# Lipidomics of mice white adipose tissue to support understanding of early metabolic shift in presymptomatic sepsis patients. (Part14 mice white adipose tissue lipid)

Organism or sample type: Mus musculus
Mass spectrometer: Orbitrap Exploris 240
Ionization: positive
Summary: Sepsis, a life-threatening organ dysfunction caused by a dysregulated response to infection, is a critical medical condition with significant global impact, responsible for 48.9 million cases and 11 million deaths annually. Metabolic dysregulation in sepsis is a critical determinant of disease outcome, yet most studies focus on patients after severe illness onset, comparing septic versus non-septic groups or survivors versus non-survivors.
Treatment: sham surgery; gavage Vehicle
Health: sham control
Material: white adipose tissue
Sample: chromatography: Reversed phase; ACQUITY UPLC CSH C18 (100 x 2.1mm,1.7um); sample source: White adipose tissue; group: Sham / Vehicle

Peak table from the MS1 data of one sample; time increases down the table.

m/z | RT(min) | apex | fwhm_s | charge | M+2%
760.060 | 13.19 | 8.5e5 | 6 | - | -
716.525 | 13.19 | 8.4e5 | 5 | - | -
799.838 | 13.19 | 7.2e5 | 8 | - | -
1134.255 | 13.20 | 3.1e6 | 5 | 1 | -
750.555 | 13.20 | 1.4e6 | 8 | - | -
1012.266 | 13.20 | 1.2e6 | 5 | - | -
779.574 | 13.20 | 1.0e6 | 11 | - | -
785.579 | 13.20 | 1.0e6 | 5 | - | -
783.325 | 13.20 | 9.5e5 | 5 | - | -
503.446 | 13.20 | 7.7e5 | 3 | - | -
1260.035 | 13.21 | 4.7e6 | 3 | 1 | 42
968.211 | 13.21 | 3.5e6 | 4 | 1 | 57
554.514 | 13.21 | 3.1e6 | 4 | 1 | -
967.211 | 13.21 | 2.9e6 | 5 | - | -
702.568 | 13.21 | 2.0e6 | 6 | - | -
754.575 | 13.21 | 1.9e6 | 5 | 1 | -
1013.268 | 13.21 | 1.3e6 | 3 | - | -
487.414 | 13.21 | 1.0e6 | 3 | - | -
1027.283 | 13.21 | 1.0e6 | 4 | 1 | -
794.583 | 13.21 | 8.4e5 | 10 | - | -
526.431 | 13.21 | 8.1e5 | 12 | - | -
601.519 | 13.22 | 6.7e6 | 4 | 1 | -
646.541 | 13.22 | 5.9e6 | 5 | 1 | -
727.585 | 13.22 | 5.4e6 | 4 | - | -
687.592 | 13.22 | 4.7e6 | 4 | 1 | 19
619.530 | 13.22 | 4.4e6 | 5 | - | -
1058.256 | 13.22 | 3.5e6 | 3 | 1 | 97
764.677 | 13.22 | 3.3e6 | 4 | 1 | -
778.690 | 13.22 | 2.8e6 | 4 | 1 | -
339.289 | 13.22 | 2.1e6 | 5 | - | -
610.577 | 13.22 | 2.0e6 | 4 | - | -
750.661 | 13.22 | 2.0e6 | 3 | - | -
337.274 | 13.22 | 2.0e6 | 5 | - | -
771.611 | 13.22 | 1.4e6 | 3 | - | -
743.554 | 13.22 | 1.3e6 | 6 | - | -
818.102 | 13.22 | 1.1e6 | 7 | - | -
651.495 | 13.22 | 1.1e6 | 4 | - | -
465.430 | 13.22 | 1.0e6 | 3 | - | -
825.355 | 13.22 | 9.6e5 | 4 | - | -
876.305 | 13.22 | 8.9e5 | 5 | - | -
747.057 | 13.22 | 8.8e5 | 4 | - | -
681.586 | 13.22 | 7.2e5 | 3 | - | -
537.488 | 13.23 | 2.9e6 | 4 | - | -
624.237 | 13.23 | 1.6e6 | 4 | 1 | 33
556.494 | 13.23 | 1.4e6 | 3 | - | -
561.449 | 13.23 | 1.2e6 | 3 | - | -
830.609 | 13.23 | 8.7e5 | 12 | - | -
663.496 | 13.25 | 4.7e6 | 4 | - | -
799.669 | 13.25 | 3.4e6 | 5 | 1 | -
714.568 | 13.25 | 2.3e6 | 5 | 1 | -
626.533 | 13.25 | 2.0e6 | 5 | 1 | -
682.597 | 13.25 | 1.3e6 | 5 | 1 | -
714.603 | 13.25 | 1.2e6 | 4 | - | -
781.576 | 13.25 | 1.1e6 | 4 | - | -
664.624 | 13.25 | 1.1e6 | 3 | - | -
313.274 | 13.25 | 1.0e6 | 4 | - | -
604.530 | 13.25 | 9.3e5 | 5 | - | -
696.650 | 13.25 | 7.5e5 | 5 | - | -
212.237 | 13.26 | 3.6e6 | 4 | - | -
491.446 | 13.26 | 3.2e6 | 4 | 1 | -
615.498 | 13.26 | 2.1e6 | 4 | - | -
803.590 | 13.26 | 1.1e6 | 8 | - | -
674.572 | 13.27 | 6.0e6 | 4 | 1 | -
495.477 | 13.27 | 3.3e6 | 4 | 1 | -
568.566 | 13.27 | 2.0e6 | 4 | - | -
746.607 | 13.27 | 1.6e6 | 5 | - | -
766.570 | 13.27 | 1.2e6 | 7 | - | -
776.076 | 13.27 | 1.1e6 | 5 | - | -
828.609 | 13.27 | 1.0e6 | 7 | - | -
822.602 | 13.27 | 1.0e6 | 8 | - | -
513.507 | 13.27 | 7.6e5 | 3 | - | -
773.655 | 13.28 | 2.5e6 | 5 | - | -
774.253 | 13.28 | 1.9e6 | 5 | - | -
775.254 | 13.28 | 1.6e6 | 3 | - | -
796.584 | 13.28 | 1.5e6 | 6 | - | -
776.250 | 13.28 | 1.5e6 | 3 | - | -
1296.344 | 13.28 | 1.5e6 | 3 | 1 | -
509.493 | 13.28 | 1.4e6 | 4 | - | -
797.588 | 13.28 | 1.3e6 | 3 | 1 | -
808.666 | 13.28 | 1.2e6 | 5 | 1 | -
805.593 | 13.28 | 1.1e6 | 5 | - | -
813.685 | 13.28 | 1.0e6 | 5 | - | -
1215.969 | 13.28 | 9.5e5 | 3 | 1 | -
648.592 | 13.28 | 8.9e5 | 4 | - | -
582.582 | 13.28 | 8.5e5 | 4 | - | -
823.355 | 13.28 | 7.8e5 | 5 | - | -
385.274 | 13.29 | 6.3e6 | 4 | 1 | -
647.501 | 13.29 | 2.8e6 | 4 | 1 | -
708.557 | 13.29 | 1.9e6 | 4 | 1 | -
711.554 | 13.29 | 1.8e6 | 3 | - | -
625.519 | 13.29 | 1.8e6 | 4 | - | -
776.618 | 13.29 | 1.4e6 | 5 | - | -
764.570 | 13.29 | 1.3e6 | 12 | - | -
821.605 | 13.29 | 1.0e6 | 8 | - | -
863.634 | 13.29 | 9.5e5 | 7 | - | -
1224.326 | 13.29 | 8.9e5 | 6 | - | -
839.741 | 13.29 | 7.6e5 | 5 | - | -
1222.326 | 13.29 | 7.5e5 | 4 | - | -
706.598 | 13.30 | 5.0e6 | 5 | 1 | -
503.446 | 13.30 | 3.9e6 | 4 | 1 | -
762.661 | 13.30 | 2.3e6 | 5 | 1 | -
579.498 | 13.30 | 2.1e6 | 5 | 1 | -
240.269 | 13.30 | 1.2e6 | 5 | - | -
759.565 | 13.30 | 9.7e5 | 17 | - | -
839.617 | 13.30 | 9.2e5 | 5 | - | -
782.243 | 13.30 | 7.6e5 | 4 | - | -
639.576 | 13.31 | 3.6e6 | 5 | - | -
694.598 | 13.31 | 3.4e6 | 5 | 1 | -
618.546 | 13.31 | 2.3e6 | 4 | 1 | -
675.496 | 13.31 | 1.7e6 | 5 | - | -
1179.969 | 13.31 | 1.3e6 | 3 | 1 | -
751.665 | 13.31 | 1.2e6 | 10 | - | -
337.237 | 13.31 | 1.1e6 | 3 | - | -
389.305 | 13.31 | 1.1e6 | 3 | - | -
699.553 | 13.31 | 8.2e5 | 3 | - | -
748.644 | 13.31 | 7.7e5 | 3 | - | -
1205.987 | 13.33 | 2.3e6 | 3 | 1 | 30
713.566 | 13.33 | 1.6e6 | 5 | - | -
556.495 | 13.33 | 1.4e6 | 3 | - | -
299.222 | 13.33 | 1.4e6 | 3 | - | -
790.583 | 13.33 | 1.1e6 | 7 | - | -
561.449 | 13.33 | 8.2e5 | 3 | - | -
221.190 | 13.33 | 7.4e5 | 6 | - | -
738.659 | 13.33 | 7.4e5 | 9 | - | -
605.514 | 13.34 | 4.7e6 | 5 | 1 | 13
657.507 | 13.34 | 2.7e6 | 4 | - | -
605.585 | 13.34 | 1.5e6 | 4 | 1 | -
429.300 | 13.34 | 1.3e6 | 3 | - | -
785.581 | 13.34 | 9.4e5 | 4 | - | -
673.479 | 13.34 | 8.4e5 | 3 | - | -
681.584 | 13.34 | 7.5e5 | 3 | - | -
648.556 | 13.35 | 3.7e6 | 17 | 1 | -
1232.003 | 13.35 | 2.7e6 | 4 | 1 | 37
696.614 | 13.35 | 1.9e6 | 4 | 1 | -
817.604 | 13.35 | 1.2e6 | 6 | - | -
806.596 | 13.35 | 1.1e6 | 6 | - | -
852.251 | 13.35 | 8.4e5 | 3 | - | -
663.496 | 13.36 | 6.2e6 | 8 | 1 | -
565.567 | 13.36 | 4.5e6 | 4 | 1 | -
686.571 | 13.36 | 2.8e6 | 9 | 1 | -
679.470 | 13.36 | 2.6e6 | 8 | - | -
638.656 | 13.36 | 2.6e6 | 5 | 1 | -
365.269 | 13.36 | 2.6e6 | 6 | 1 | -
689.512 | 13.36 | 1.3e6 | 12 | 1 | -
892.298 | 13.36 | 1.1e6 | 3 | 1 | 68
692.616 | 13.36 | 8.2e5 | 5 | - | -
783.912 | 13.36 | 8.0e5 | 4 | - | -
721.538 | 13.37 | 5.2e6 | 4 | 1 | 21
908.239 | 13.37 | 4.6e6 | 3 | 1 | 67
772.648 | 13.37 | 4.0e6 | 4 | - | -
691.570 | 13.37 | 3.5e6 | 10 | - | -
737.511 | 13.37 | 2.2e6 | 4 | - | -
700.589 | 13.37 | 1.5e6 | 8 | - | -
547.509 | 13.37 | 1.4e6 | 3 | - | -
708.514 | 13.37 | 9.9e5 | 10 | - | -
802.630 | 13.38 | 5.8e6 | 5 | 1 | -
748.617 | 13.38 | 3.1e6 | 5 | 1 | -
526.519 | 13.38 | 2.6e6 | 8 | - | -
851.662 | 13.38 | 1.5e6 | 4 | - | -
833.950 | 13.38 | 9.9e5 | 6 | - | -
1093.933 | 13.38 | 9.4e5 | 3 | 1 | -
1254.280 | 13.38 | 9.3e5 | 19 | - | -
696.526 | 13.38 | 9.2e5 | 11 | - | -
848.620 | 13.38 | 7.9e5 | 6 | - | -
711.495 | 13.38 | 7.8e5 | 10 | - | -
1008.748 | 13.38 | 7.3e5 | 6 | - | -
489.428 | 13.39 | 6.6e6 | 4 | 1 | -
826.633 | 13.39 | 6.2e6 | 5 | 1 | 24
1190.316 | 13.39 | 3.4e6 | 6 | 1 | -
540.535 | 13.39 | 3.2e6 | 4 | 1 | -
512.504 | 13.39 | 2.6e6 | 4 | 1 | -
758.222 | 13.39 | 2.2e6 | 3 | 1 | 46
682.634 | 13.39 | 1.9e6 | 4 | 1 | -
1072.234 | 13.39 | 1.4e6 | 5 | 1 | 101
505.402 | 13.39 | 9.8e5 | 3 | - | -
727.584 | 13.40 | 4.5e6 | 5 | - | -
780.591 | 13.40 | 4.0e6 | 4 | 1 | -
629.455 | 13.40 | 3.2e6 | 5 | 1 | -
803.667 | 13.40 | 2.2e6 | 4 | 1 | -
1251.284 | 13.40 | 1.7e6 | 25 | 1 | -
799.670 | 13.40 | 1.3e6 | 5 | - | -
1105.264 | 13.40 | 1.3e6 | 7 | - | -
743.556 | 13.40 | 1.2e6 | 3 | - | -
1086.251 | 13.40 | 1.1e6 | 4 | 1 | 85
775.576 | 13.40 | 7.8e5 | 9 | - | -
730.599 | 13.41 | 4.9e6 | 4 | 1 | -
744.614 | 13.41 | 4.6e6 | 6 | 1 | -
723.496 | 13.41 | 3.9e6 | 4 | 1 | -
1197.220 | 13.41 | 2.0e6 | 29 | - | -
744.206 | 13.41 | 2.0e6 | 3 | - | -
745.208 | 13.41 | 1.5e6 | 4 | - | -
746.206 | 13.41 | 1.3e6 | 3 | - | -
591.499 | 13.41 | 1.2e6 | 5 | 1 | -
924.270 | 13.42 | 3.6e6 | 3 | 1 | 78
580.530 | 13.42 | 1.7e6 | 4 | 1 | -
311.237 | 13.42 | 1.6e6 | 3 | - | -
698.570 | 13.42 | 1.3e6 | 3 | - | -
563.503 | 13.42 | 1.2e6 | 5 | - | -
712.588 | 13.42 | 1.1e6 | 4 | - | -
675.496 | 13.43 | 4.1e6 | 4 | 1 | -
665.493 | 13.43 | 1.9e6 | 4 | 1 | -
691.470 | 13.43 | 1.6e6 | 4 | 1 | -
427.284 | 13.43 | 1.2e6 | 3 | - | -
477.467 | 13.43 | 1.1e6 | 4 | - | -
672.592 | 13.43 | 1.0e6 | 3 | - | -
866.664 | 13.43 | 8.1e5 | 5 | 1 | -
735.632 | 13.44 | 1.7e6 | 11 | - | -
696.556 | 13.44 | 1.7e6 | 9 | 1 | -
603.535 | 13.44 | 9.6e5 | 4 | 1 | -
970.297 | 13.44 | 7.8e5 | 3 | - | -
686.608 | 13.44 | 7.7e5 | 3 | - | -
626.535 | 13.44 | 7.3e5 | 6 | - | -
813.622 | 13.44 | 7.3e5 | 3 | - | -
541.483 | 13.46 | 2.4e6 | 5 | 1 | -
754.600 | 13.46 | 2.2e6 | 4 | 1 | -
509.493 | 13.46 | 2.2e6 | 5 | 1 | -
341.305 | 13.46 | 2.0e6 | 5 | - | -
582.582 | 13.46 | 1.8e6 | 4 | 1 | -
638.608 | 13.46 | 1.7e6 | 5 | 1 | -
848.271 | 13.46 | 1.1e6 | 6 | - | -
664.624 | 13.46 | 1.0e6 | 3 | 1 | -
741.600 | 13.46 | 9.6e5 | 5 | 1 | -
527.523 | 13.46 | 9.4e5 | 7 | - | -
563.465 | 13.47 | 4.9e6 | 5 | 1 | -
708.615 | 13.47 | 3.5e6 | 5 | - | -
774.634 | 13.47 | 3.0e6 | 5 | 1 | -
657.507 | 13.47 | 2.1e6 | 4 | 1 | -
579.439 | 13.47 | 1.1e6 | 4 | - | -
600.556 | 13.47 | 1.1e6 | 4 | - | -
562.520 | 13.47 | 1.0e6 | 3 | - | -
850.270 | 13.47 | 9.8e5 | 6 | 1 | -
673.480 | 13.47 | 9.7e5 | 3 | - | -
653.513 | 13.47 | 7.9e5 | 10 | - | -
587.465 | 13.48 | 5.0e6 | 4 | 1 | -
481.462 | 13.48 | 3.1e6 | 4 | 1 | -
1026.284 | 13.48 | 2.3e6 | 5 | 1 | 89
603.439 | 13.48 | 1.8e6 | 3 | 1 | -
614.572 | 13.48 | 1.4e6 | 5 | 1 | -
365.269 | 13.48 | 1.3e6 | 5 | - | -
495.477 | 13.48 | 1.2e6 | 5 | - | -
1195.313 | 13.48 | 8.7e5 | 9 | 1 | -
368.425 | 13.48 | 8.4e5 | 27 | - | -
991.185 | 13.48 | 8.3e5 | 3 | 1 | -
763.585 | 13.48 | 7.2e5 | 3 | - | -
786.308 | 13.49 | 6.3e6 | 4 | 1 | 58
325.237 | 13.49 | 4.4e6 | 4 | 1 | -
1012.268 | 13.49 | 2.8e6 | 4 | 1 | 82
967.212 | 13.49 | 2.2e6 | 5 | 1 | 97
313.274 | 13.49 | 2.1e6 | 4 | - | -
1118.223 | 13.49 | 7.5e5 | 7 | - | -
776.677 | 13.50 | 6.3e6 | 5 | 1 | -
379.284 | 13.50 | 4.9e6 | 4 | 1 | -
617.514 | 13.50 | 3.1e6 | 5 | 1 | -
238.253 | 13.50 | 1.9e6 | 4 | - | -
807.681 | 13.50 | 1.8e6 | 3 | 1 | -
734.588 | 13.50 | 1.7e6 | 4 | 1 | -
1119.224 | 13.50 | 1.1e6 | 5 | 1 | 65
623.502 | 13.50 | 1.0e6 | 5 | - | -
568.530 | 13.50 | 9.9e5 | 9 | - | -
1084.345 | 13.50 | 8.1e5 | 6 | - | -
540.535 | 13.51 | 4.1e6 | 4 | 1 | -
817.652 | 13.51 | 3.4e6 | 3 | 1 | -
812.698 | 13.51 | 3.1e6 | 3 | 1 | -
596.598 | 13.51 | 3.1e6 | 3 | 1 | -
361.274 | 13.51 | 2.9e6 | 4 | 1 | -
401.269 | 13.51 | 2.8e6 | 4 | 1 | -
240.269 | 13.51 | 2.8e6 | 5 | - | -
718.597 | 13.51 | 2.3e6 | 5 | 1 | -
203.179 | 13.51 | 2.1e6 | 5 | - | -
788.677 | 13.51 | 2.0e6 | 4 | - | -
610.577 | 13.51 | 2.0e6 | 4 | 1 | -
592.566 | 13.51 | 1.9e6 | 3 | 1 | -
1326.044 | 13.51 | 1.6e6 | 3 | 1 | -
833.623 | 13.51 | 1.1e6 | 6 | - | -
795.672 | 13.51 | 9.8e5 | 3 | - | -
775.667 | 13.51 | 9.4e5 | 3 | - | -
824.654 | 13.51 | 7.9e5 | 5 | - | -
736.605 | 13.52 | 5.7e6 | 4 | 1 | 14
636.592 | 13.52 | 4.2e6 | 4 | 1 | -
745.609 | 13.52 | 4.0e6 | 3 | - | -
618.582 | 13.52 | 3.1e6 | 3 | 1 | -
809.696 | 13.52 | 2.5e6 | 3 | 1 | 28
1000.288 | 13.52 | 1.6e6 | 4 | 1 | -
601.519 | 13.52 | 1.5e6 | 3 | 1 | -
862.288 | 13.52 | 1.5e6 | 3 | 1 | -
998.289 | 13.52 | 1.4e6 | 5 | 1 | -
910.237 | 13.52 | 1.4e6 | 5 | - | -
548.504 | 13.52 | 1.4e6 | 9 | 1 | -
381.300 | 13.52 | 1.3e6 | 5 | - | -
980.331 | 13.52 | 1.3e6 | 4 | - | -
449.362 | 13.52 | 1.2e6 | 3 | - | -
708.652 | 13.52 | 1.1e6 | 3 | - | -
1285.273 | 13.52 | 9.1e5 | 3 | 1 | -
725.569 | 13.53 | 5.0e6 | 6 | 1 | -
817.194 | 13.53 | 2.8e6 | 3 | 1 | 52
1194.221 | 13.53 | 2.6e6 | 22 | 1 | -
952.300 | 13.53 | 1.4e6 | 3 | 1 | 49
1198.218 | 13.53 | 1.3e6 | 21 | 1 | -
665.461 | 13.53 | 9.9e5 | 8 | - | -
758.587 | 13.53 | 9.4e5 | 3 | - | -
545.492 | 13.53 | 9.2e5 | 8 | - | -
339.289 | 13.53 | 8.7e5 | 8 | - | -
351.253 | 13.53 | 7.6e5 | 3 | - | -
683.523 | 13.54 | 3.3e6 | 5 | 1 | -
699.497 | 13.54 | 1.2e6 | 4 | - | -
1223.332 | 13.54 | 9.3e5 | 5 | - | -
652.500 | 13.54 | 7.9e5 | 5 | - | -
505.461 | 13.54 | 7.8e5 | 3 | - | -
743.559 | 13.55 | 3.2e6 | 4 | 1 | -
752.556 | 13.55 | 1.6e6 | 3 | 1 | -
515.446 | 13.55 | 1.5e6 | 5 | - | -
1058.256 | 13.55 | 1.5e6 | 6 | 1 | 95
257.211 | 13.55 | 1.5e6 | 3 | - | -
656.561 | 13.55 | 1.3e6 | 5 | 1 | -
630.546 | 13.55 | 1.1e6 | 3 | - | -
387.290 | 13.55 | 1.0e6 | 3 | - | -
300.145 | 13.55 | 8.2e5 | 6 | - | -
994.348 | 13.56 | 6.0e6 | 3 | 1 | 91
1008.349 | 13.56 | 5.8e6 | 3 | 1 | 70
989.239 | 13.56 | 5.5e6 | 4 | 1 | 22
1007.344 | 13.56 | 4.4e6 | 3 | - | -
589.480 | 13.56 | 2.9e6 | 5 | 1 | -
665.512 | 13.56 | 2.7e6 | 5 | 1 | -
567.498 | 13.56 | 2.5e6 | 6 | 1 | -
1043.300 | 13.56 | 2.3e6 | 3 | - | -
889.232 | 13.56 | 1.7e6 | 3 | 1 | 47
967.447 | 13.56 | 1.4e6 | 3 | - | -
650.607 | 13.56 | 8.9e5 | 10 | - | -
664.552 | 13.57 | 5.3e6 | 4 | 1 | -
1038.319 | 13.57 | 4.0e6 | 3 | 1 | -
525.524 | 13.57 | 2.9e6 | 4 | - | -
664.620 | 13.57 | 2.7e6 | 5 | 1 | -
1193.316 | 13.57 | 2.1e6 | 3 | - | -
631.470 | 13.57 | 1.9e6 | 3 | 1 | -
806.629 | 13.57 | 1.7e6 | 3 | 1 | -
669.507 | 13.57 | 1.3e6 | 5 | - | -
507.477 | 13.57 | 7.5e5 | 5 | - | -
784.645 | 13.58 | 6.0e6 | 4 | 1 | -
666.603 | 13.58 | 5.9e6 | 4 | 1 | -
355.321 | 13.58 | 5.3e6 | 4 | 1 | -
507.513 | 13.58 | 4.8e6 | 4 | 1 | -
491.446 | 13.58 | 3.8e6 | 4 | 1 | -
696.614 | 13.58 | 3.1e6 | 3 | 1 | -
780.590 | 13.58 | 2.7e6 | 4 | 1 | -
892.297 | 13.58 | 2.7e6 | 4 | 1 | 64
770.629 | 13.58 | 2.4e6 | 4 | - | -
749.512 | 13.58 | 2.3e6 | 5 | 1 | -
652.587 | 13.58 | 2.2e6 | 5 | 1 | -
701.568 | 13.58 | 1.3e6 | 4 | - | -
355.284 | 13.58 | 1.2e6 | 8 | - | -
890.663 | 13.58 | 1.2e6 | 4 | - | -
688.586 | 13.58 | 1.1e6 | 7 | - | -
835.667 | 13.60 | 4.0e6 | 5 | 1 | -
285.010 | 13.60 | 1.3e6 | 5 | - | -
227.452 | 13.60 | 7.7e5 | 10 | - | -
1169.255 | 13.61 | 5.4e6 | 4 | 1 | 48
1147.159 | 13.61 | 5.0e6 | 3 | 1 | 69
1148.192 | 13.61 | 4.6e6 | 3 | - | -
1167.255 | 13.61 | 4.5e6 | 4 | 1 | -
1147.495 | 13.61 | 4.5e6 | 3 | 1 | 64
1147.196 | 13.61 | 3.7e6 | 3 | - | -
203.086 | 13.61 | 3.2e6 | 8 | - | -
684.590 | 13.61 | 3.1e6 | 5 | 1 | -
299.062 | 13.61 | 2.9e6 | 4 | - | -
359.029 | 13.61 | 2.7e6 | 4 | - | -
831.695 | 13.61 | 2.5e6 | 5 | 1 | -
355.070 | 13.61 | 2.2e6 | 5 | - | -
1112.287 | 13.61 | 2.0e6 | 3 | - | -
1132.302 | 13.61 | 2.0e6 | 3 | - | -
268.978 | 13.61 | 1.7e6 | 4 | - | -
360.029 | 13.61 | 1.4e6 | 3 | - | -
1111.290 | 13.61 | 1.4e6 | 5 | - | -
1115.293 | 13.61 | 1.3e6 | 4 | - | -
286.586 | 13.61 | 1.1e6 | 3 | - | -
286.836 | 13.61 | 1.0e6 | 3 | - | -
287.086 | 13.61 | 1.0e6 | 3 | - | -
1162.344 | 13.61 | 8.0e5 | 3 | - | -
1370.364 | 13.61 | 8.0e5 | 5 | 1 | -
227.448 | 13.61 | 7.5e5 | 8 | - | -
644.597 | 13.62 | 5.7e6 | 4 | 1 | 16
762.662 | 13.62 | 4.2e6 | 3 | 1 | -
1187.352 | 13.62 | 4.0e6 | 5 | - | -
1113.290 | 13.62 | 2.9e6 | 3 | - | -
741.542 | 13.62 | 2.6e6 | 3 | 1 | -
1253.284 | 13.62 | 1.7e6 | 4 | - | -
1173.339 | 13.62 | 1.5e6 | 4 | - | -
809.650 | 13.62 | 1.4e6 | 5 | - | -
1250.282 | 13.63 | 1.9e6 | 4 | - | -
582.583 | 13.63 | 1.1e6 | 4 | - | -
752.673 | 13.63 | 8.6e5 | 8 | - | -
926.269 | 13.64 | 6.5e6 | 4 | 1 | 30
591.496 | 13.64 | 4.8e6 | 3 | 1 | -
625.517 | 13.64 | 4.3e6 | 3 | 1 | -
493.462 | 13.64 | 4.3e6 | 5 | 1 | -
721.537 | 13.64 | 3.3e6 | 3 | - | -
764.677 | 13.64 | 2.8e6 | 4 | 1 | -
651.496 | 13.64 | 2.1e6 | 3 | - | -
403.284 | 13.64 | 1.3e6 | 5 | - | -
568.566 | 13.64 | 1.2e6 | 5 | - | -
566.550 | 13.64 | 1.1e6 | 7 | - | -
